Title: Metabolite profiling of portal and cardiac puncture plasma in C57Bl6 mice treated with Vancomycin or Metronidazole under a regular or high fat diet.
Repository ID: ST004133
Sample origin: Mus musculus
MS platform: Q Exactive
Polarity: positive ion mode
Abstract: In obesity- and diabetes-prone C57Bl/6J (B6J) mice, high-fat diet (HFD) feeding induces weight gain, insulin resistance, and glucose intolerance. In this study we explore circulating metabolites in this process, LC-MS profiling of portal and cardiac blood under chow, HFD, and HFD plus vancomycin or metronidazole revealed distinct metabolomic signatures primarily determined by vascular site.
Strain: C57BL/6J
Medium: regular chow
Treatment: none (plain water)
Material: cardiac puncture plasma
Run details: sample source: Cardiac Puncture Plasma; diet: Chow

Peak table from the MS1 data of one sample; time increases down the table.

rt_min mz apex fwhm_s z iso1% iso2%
9.32 287.140 6.0e5 4 1 17 -
9.32 694.415 5.8e5 9 - - -
9.32 189.133 3.5e5 4 1 13 -
9.32 468.956 2.5e5 5 3 66 -
9.33 166.083 1.8e5 6 - - -
9.34 332.226 3.6e5 4 1 20 -
9.35 84.959 4.7e5 2 - - -
9.36 367.123 2.3e5 4 1 19 12
9.37 672.905 1.9e5 11 - - -
9.37 102.127 2.6e6 2 - - -
9.37 322.152 4.2e5 4 1 11 4
9.39 178.058 1.6e6 2 - - -
9.39 115.086 4.8e5 1 - - -
9.39 84.959 4.8e5 2 - - -
9.40 125.985 2.4e6 2 - - -
9.40 157.073 3.3e5 5 - - -
9.40 170.024 1.8e5 4 - - -
9.41 110.071 9.2e5 3 1 8 -
9.41 89.107 2.0e5 1 - - -
9.41 716.428 3.6e5 10 2 81 -
9.41 245.074 3.3e5 170 1 11 -
9.41 200.040 2.2e5 7 - - -
9.42 110.071 9.2e5 2 - - -
9.42 89.107 8.0e5 1 - - -
9.42 134.100 5.5e5 4 - - -
9.42 70.065 2.1e5 4 - - -
9.43 125.985 2.3e6 3 - - -
9.43 115.086 1.4e6 3 1 6 -
9.43 212.102 3.4e5 4 1 9 39
9.43 483.631 3.1e5 8 - - -
9.43 194.032 2.7e5 5 1 4 -
9.43 84.959 4.3e5 3 - - -
9.43 155.078 3.5e5 8 - - -
9.45 115.086 1.0e6 6 - - -
9.45 483.966 2.4e5 8 - - -
9.47 89.107 1.9e6 4 1 4 -
9.47 72.080 1.2e6 5 1 5 -
9.48 179.004 1.9e6 4 - - -
9.49 129.101 4.1e5 1 - - -
9.49 84.080 3.5e5 1 - - -
9.50 163.107 3.1e5 7 - - -
9.51 128.070 2.0e5 54 - - -
9.51 102.127 2.6e6 2 - - -
9.51 203.149 6.5e5 4 1 10 -
9.51 110.071 6.3e5 6 - - -
9.51 221.148 4.0e5 4 - - -
9.52 266.158 6.7e5 4 - - -
9.52 131.083 1.8e5 4 - - -
9.53 331.145 2.5e5 5 - - -
9.53 185.068 4.3e5 5 - - -
9.53 477.267 1.9e5 3 - - -
9.54 129.101 2.7e6 4 1 6 -
9.54 84.959 4.0e5 11 - - -
9.54 293.216 2.8e5 4 - - -
9.54 191.075 9.7e5 4 - - -
9.54 231.064 5.5e5 5 - - -
9.54 135.101 2.9e5 66 - - -
9.54 738.441 2.7e5 8 - - -
9.54 521.231 2.2e5 2 - - -
9.54 101.107 2.2e5 4 - - -
9.55 132.076 7.5e5 7 - - -
9.55 177.122 2.5e5 4 - - -
9.55 499.249 2.3e5 3 - - -
9.55 359.161 2.1e5 4 - - -
9.55 694.415 2.7e5 8 2 77 -
9.55 118.064 2.4e5 130 - - -
9.56 738.943 2.4e5 6 - - -
9.56 118.085 1.5e6 1 - - -
9.56 204.133 8.8e5 4 - - -
9.56 309.163 4.8e5 6 - - -
9.57 170.091 5.5e5 7 1 6 -
9.57 226.115 5.5e5 4 - - -
9.57 498.307 4.5e5 6 3 82 -
9.57 102.127 2.6e6 3 - - -
9.57 205.153 7.1e5 3 1 14 -
9.57 217.153 3.4e5 4 1 8 -
9.58 143.081 2.1e6 4 1 6 -
9.58 118.086 1.4e6 5 - - -
9.59 84.080 9.2e5 2 - - -
9.59 147.107 2.1e5 1 - - -
9.60 126.102 2.4e6 1 - - -
9.61 203.138 9.5e5 3 1 11 -
9.61 225.120 2.2e5 3 - - -
9.61 109.075 5.2e5 1 - - -
9.61 246.154 4.9e5 3 - - -
9.61 174.123 1.9e5 3 - - -
9.63 127.105 1.5e6 2 - - -
9.64 102.127 2.6e6 4 - - -
9.64 109.075 9.9e5 1 - - -
9.64 122.071 4.1e5 1 - - -
9.65 109.075 1.1e6 1 1 7 -
9.66 127.099 3.0e5 4 - - -
9.66 167.012 1.7e6 4 - - -
9.66 191.138 9.5e5 5 1 10 -
9.66 512.982 3.9e5 9 1 16 -
9.67 102.127 2.7e6 3 1 8 -
9.67 122.546 2.2e5 1 - - -
9.67 84.959 3.4e5 4 - - -
9.68 513.317 3.1e5 7 - - -
9.69 144.101 1.3e6 4 - - -
9.70 122.071 1.7e6 5 1 7 -
9.70 188.127 4.7e5 15 - - -
9.70 144.047 3.4e5 5 - - -
9.72 102.127 2.6e6 5 - - -
9.73 167.012 1.7e6 6 - - -
9.73 260.170 4.9e5 5 - - -
9.73 138.102 2.7e5 4 1 9 -
9.76 178.085 2.7e5 5 1 11 -
9.78 362.756 1.9e5 4 2 42 -
9.79 527.992 2.5e5 10 1 7 -
9.80 126.102 6.6e5 1 - - -
9.80 174.159 4.1e5 5 1 8 -
9.81 527.658 3.1e5 8 1 17 -
9.82 413.128 1.8e6 4 - - -
9.82 435.110 1.3e6 3 1 20 9
9.82 84.959 3.2e5 42 - - -
9.82 451.084 2.1e5 4 1 20 -
9.83 148.042 9.7e5 4 - - -
9.83 207.068 7.5e5 4 2 22 -
9.83 414.132 3.7e5 4 1 9 -
9.84 167.012 1.4e6 9 - - -
9.85 204.146 1.9e5 5 - - -
9.86 171.148 6.7e5 4 - - -
9.88 171.148 7.6e5 60 - - -
9.90 102.127 2.5e6 6 - - -
9.90 118.085 5.2e5 6 - - -
9.90 276.153 2.2e5 6 1 15 -
9.91 75.099 4.2e5 2 - - -
9.93 227.112 1.2e6 5 1 9 -
9.95 241.153 8.6e5 10 - - -
9.95 542.333 2.0e5 9 3 86 -
9.97 404.172 6.4e5 4 1 24 3
9.98 170.091 1.9e6 3 - - -
10.00 244.110 2.3e5 4 1 13 -
10.01 102.127 2.4e6 2 - - -
10.01 118.085 4.5e5 3 - - -
10.03 102.127 2.6e6 3 - - -
10.03 167.012 1.2e6 7 - - -
10.04 118.085 4.3e5 4 - - -
10.07 102.127 2.6e6 1 - - -
10.08 132.101 2.2e5 15 - - -
10.10 118.085 3.9e5 15 - - -
10.13 192.073 2.1e5 8 1 9 -
10.13 124.086 1.8e5 3 - - -
10.15 128.070 1.8e5 8 - - -
10.15 171.095 3.2e5 10 - - -
10.16 167.012 1.1e6 2 - - -
10.17 102.127 2.4e6 2 - - -
10.18 75.099 4.2e5 1 - - -
10.19 102.127 2.6e6 3 - - -
10.19 125.985 1.2e6 4 - - -
10.19 167.012 1.1e6 2 - - -
10.19 357.210 4.0e5 6 1 18 -
10.20 128.070 1.8e5 3 - - -
10.22 231.169 3.2e5 5 1 12 -
10.22 161.127 4.7e5 5 1 8 -
10.23 355.152 2.2e5 7 - - -
10.24 102.127 2.5e6 1 - - -
10.25 128.070 1.8e5 5 - - -
10.26 167.012 1.2e6 2 - - -
10.26 125.985 1.1e6 1 - - -
10.28 102.127 2.6e6 2 - - -
10.30 102.127 2.5e6 1 - - -
10.30 125.985 1.1e6 2 - - -
10.31 177.122 1.8e5 8 - - -
10.31 132.101 2.1e5 30 - - -
10.34 188.114 2.3e5 4 2 17 -
10.34 125.985 1.1e6 2 - - -
10.36 102.127 2.5e6 5 - - -
10.36 167.012 1.1e6 7 - - -
10.36 128.070 1.8e5 3 - - -
10.36 113.107 2.9e5 2 - - -
10.38 125.985 1.1e6 3 - - -
10.39 113.107 3.6e5 1 - - -
10.41 113.107 3.8e5 3 1 7 -
10.42 198.123 9.5e5 4 1 10 1
10.45 167.012 1.0e6 4 - - -
10.46 125.985 1.1e6 2 - - -
10.48 102.127 2.6e6 6 - - -
10.48 125.985 9.9e5 2 - - -
10.50 125.985 9.3e5 1 - - -
10.50 75.099 4.6e5 5 - - -
10.52 167.012 1.0e6 5 - - -
10.52 84.959 2.0e5 3 - - -
10.52 102.127 2.5e6 3 - - -
10.53 164.073 2.9e5 5 1 8 6
10.54 125.985 1.0e6 5 - - -
10.56 84.959 2.1e5 8 - - -
10.56 118.085 2.9e5 4 - - -
10.57 79.021 2.7e6 1 - - -
10.59 118.086 3.2e5 9 - - -
10.60 167.012 9.6e5 7 - - -
10.60 104.106 2.9e5 6 1 10 -
10.61 75.100 4.0e5 1 - - -
10.62 280.090 2.1e6 4 1 8 -
10.62 121.068 6.0e5 2 - - -
10.63 125.985 1.0e6 6 - - -
10.63 170.091 3.8e5 5 1 9 -
10.66 75.100 4.4e5 1 - - -
10.67 176.127 2.0e5 6 - - -
10.67 260.195 1.9e5 5 - - -
10.70 102.127 2.6e6 3 - - -
10.70 167.012 9.7e5 2 - - -
10.70 84.959 2.1e5 11 - - -
10.72 167.012 8.9e5 3 - - -
10.74 102.127 2.4e6 1 - - -
10.74 135.101 2.3e5 59 - - -
10.77 167.012 8.6e5 2 - - -
10.77 102.127 2.4e6 3 - - -
10.79 75.099 4.6e5 12 - - -
10.81 102.127 2.4e6 2 - - -
10.81 125.985 9.4e5 2 - - -
10.82 167.012 8.8e5 2 - - -
10.84 167.012 9.0e5 5 - - -
10.85 102.127 2.5e6 3 - - -
10.85 125.985 9.3e5 2 - - -
10.87 84.959 1.9e5 3 - - -
10.90 128.070 1.8e5 3 - - -
10.91 102.127 2.6e6 5 - - -
10.91 125.985 9.3e5 2 - - -
10.92 118.085 2.4e5 7 - - -
10.93 167.012 9.6e5 3 - - -
10.93 246.179 1.6e6 4 1 12 1
10.95 125.985 9.0e5 2 - - -
10.95 123.593 3.9e5 2 - - -
10.98 167.012 7.9e5 1 - - -
10.99 205.153 4.5e5 5 - - -
11.00 118.085 2.0e5 1 - - -
11.01 167.012 8.9e5 4 - - -
11.01 125.985 9.7e5 7 - - -
11.02 118.085 2.2e5 1 - - -
11.03 128.070 1.9e5 9 - - -
11.04 132.101 2.1e5 48 - - -
11.05 118.085 2.1e5 8 - - -
11.07 167.012 7.8e5 1 - - -
11.08 125.985 8.9e5 2 - - -
11.09 84.959 2.0e5 80 - - -
11.10 167.012 8.0e5 5 - - -
11.11 242.640 1.5e6 6 2 26 -
11.13 128.070 1.8e5 1 - - -
11.13 125.985 8.8e5 3 - - -
11.16 171.148 5.3e5 2 - - -
11.17 102.127 2.4e6 1 - - -
11.18 125.985 9.2e5 10 - - -
11.18 167.012 7.8e5 3 - - -
11.18 118.085 2.1e5 8 - - -
11.20 129.101 2.2e5 2 - - -
11.22 102.127 2.4e6 3 - - -
11.22 167.012 7.9e5 2 - - -
11.23 75.100 4.1e5 1 - - -
11.24 167.012 8.0e5 6 - - -
11.25 102.127 2.5e6 6 - - -
11.27 128.070 2.0e5 12 - - -
11.27 129.101 8.6e5 6 1 7 -
11.27 171.148 5.8e5 13 - - -
11.33 79.021 2.7e6 2 - - -
11.33 143.153 2.4e5 65 - - -
11.35 167.012 9.0e5 10 - - -
11.35 130.085 3.3e5 6 1 7 -
11.36 184.072 1.1e6 14 - - -
11.36 214.646 4.0e5 6 2 22 -
11.48 128.070 1.9e5 9 - - -
11.49 102.127 2.3e6 2 - - -
11.52 125.985 8.8e5 2 - - -
11.52 102.127 2.4e6 2 - - -
11.53 179.127 2.6e6 5 2 18 -
11.53 357.247 9.3e5 5 1 18 -
11.56 102.127 2.4e6 2 - - -
11.57 75.099 4.0e5 1 - - -
11.60 125.985 8.9e5 4 - - -
11.61 146.164 2.1e6 138 1 0 -
11.61 167.012 7.8e5 2 - - -
11.61 75.100 4.6e5 2 1 2 -
11.61 128.070 1.9e5 3 - - -
11.62 102.127 2.5e6 2 - - -
11.64 79.021 2.5e6 2 - - -
11.66 102.127 2.4e6 4 - - -
11.66 125.985 8.3e5 3 - - -
11.67 167.012 7.2e5 3 - - -
11.68 171.148 5.4e5 13 - - -
11.68 128.070 1.9e5 2 - - -
11.72 79.021 2.5e6 1 - - -
11.73 75.099 3.8e5 3 - - -
11.74 167.012 7.3e5 4 - - -
11.74 102.127 2.5e6 5 - - -
11.74 125.985 8.5e5 4 - - -
11.74 163.132 7.6e5 122 - - -
11.74 128.070 1.8e5 3 - - -
11.76 125.985 8.5e5 8 - - -
11.79 185.127 4.1e5 6 2 20 -
11.79 167.012 7.3e5 3 - - -
11.80 79.021 2.7e6 5 - - -
11.80 102.127 2.5e6 4 - - -
11.83 171.148 5.1e5 5 - - -
11.84 167.012 7.1e5 3 - - -
11.84 128.070 1.9e5 3 - - -
11.85 132.101 2.3e5 21 - - -
11.85 75.099 3.8e5 2 - - -
11.88 102.127 2.4e6 5 - - -
11.88 167.012 6.7e5 2 - - -
11.92 128.070 1.8e5 7 - - -
11.96 167.012 7.0e5 8 - - -
11.97 196.153 2.1e5 386 - - -
12.03 132.101 2.1e5 18 - - -
12.05 135.101 2.3e5 52 - - -
12.06 102.127 2.5e6 10 - - -
12.06 128.070 1.9e5 5 - - -
12.06 79.021 2.7e6 8 - - -
12.06 125.985 8.4e5 20 - - -
12.06 167.012 7.5e5 11 - - -
12.10 135.101 2.1e5 2 - - -
12.11 171.148 5.4e5 18 - - -
12.16 128.070 1.8e5 6 - - -
12.17 102.127 2.4e6 7 - - -
12.19 128.070 1.9e5 4 - - -
12.23 79.021 2.7e6 4 - - -
12.24 125.985 8.0e5 3 - - -
12.24 167.012 7.0e5 2 - - -
12.28 79.021 2.7e6 3 - - -
12.28 102.127 2.5e6 2 - - -
12.31 167.012 6.9e5 7 - - -
12.32 171.148 5.3e5 14 - - -
12.33 125.985 7.8e5 6 - - -
12.35 128.070 2.0e5 6 - - -
12.39 79.021 2.6e6 5 - - -
12.39 102.127 2.4e6 3 - - -
12.39 167.012 6.8e5 4 - - -
12.41 79.021 2.7e6 2 - - -
12.41 135.101 2.4e5 21 - - -
12.41 128.070 1.9e5 1 - - -
12.42 75.099 4.3e5 4 - - -
12.43 128.070 1.9e5 3 - - -
12.44 125.985 7.9e5 11 - - -
12.46 102.127 2.2e6 2 - - -
12.46 79.021 2.7e6 3 - - -
12.47 102.127 2.4e6 6 - - -
12.48 171.148 5.3e5 4 - - -
12.50 167.012 6.8e5 6 - - -
12.53 128.070 1.9e5 4 - - -
12.54 167.012 6.5e5 1 - - -
12.54 102.127 2.3e6 3 - - -
12.57 128.070 1.9e5 2 - - -
12.59 102.127 2.3e6 1 - - -
12.61 167.012 7.1e5 12 - - -
12.62 128.070 1.8e5 4 - - -
12.63 102.127 2.4e6 7 - - -
12.65 171.148 5.7e5 29 - - -
12.69 79.021 2.6e6 2 - - -
12.70 135.101 2.4e5 13 - - -
12.71 125.985 8.0e5 13 - - -
12.72 128.070 1.9e5 7 - - -
12.75 79.021 2.7e6 4 - - -
12.75 102.127 2.5e6 2 - - -
12.77 128.070 1.9e5 3 - - -
12.78 79.021 2.4e6 1 - - -
12.78 102.127 2.3e6 3 - - -
12.78 167.012 6.4e5 3 - - -
12.78 132.101 1.9e5 3 - - -
12.82 79.021 2.5e6 4 - - -
12.82 125.985 7.8e5 3 - - -
12.82 102.127 2.2e6 2 - - -
12.83 100.075 2.0e5 97 - - -
12.85 132.101 2.1e5 11 - - -
12.85 167.012 6.5e5 5 - - -
12.85 143.153 2.0e5 159 - - -
12.86 102.127 2.3e6 3 - - -
12.87 79.021 2.6e6 2 - - -
12.89 128.070 1.8e5 3 - - -
12.90 167.012 6.7e5 7 - - -
12.91 279.684 2.2e5 8 2 37 -
12.95 79.021 2.4e6 2 - - -
12.95 102.127 2.4e6 4 - - -
12.95 125.986 7.8e5 2 - - -
12.95 128.070 1.9e5 7 - - -
12.99 102.127 2.5e6 3 - - -
12.99 79.021 2.6e6 5 - - -
13.01 167.012 6.0e5 2 - - -
13.02 125.985 7.6e5 9 - - -
13.03 135.101 2.3e5 15 - - -
13.06 102.127 2.4e6 5 - - -
13.08 167.012 6.5e5 7 - - -
13.11 79.021 2.5e6 5 - - -
13.11 102.127 2.3e6 2 - - -
13.12 118.064 2.0e5 166 - - -
13.14 79.021 2.6e6 2 - - -
13.14 125.985 7.7e5 14 - - -
13.14 128.070 1.9e5 2 1 11 -
13.15 102.127 2.3e6 2 - - -
13.16 128.070 2.0e5 2 - - -
13.18 79.021 2.4e6 3 - - -
13.19 128.070 1.8e5 2 - - -
13.23 135.101 2.3e5 13 - - -
13.24 102.127 2.3e6 2 - - -
13.26 128.070 1.8e5 4 - - -
13.32 151.625 6.2e5 7 - - -
13.33 167.012 6.1e5 7 - - -
13.34 128.070 2.0e5 10 - - -
13.34 79.021 2.5e6 5 - - -
13.34 102.127 2.5e6 8 - - -
13.36 135.101 2.3e5 20 - - -
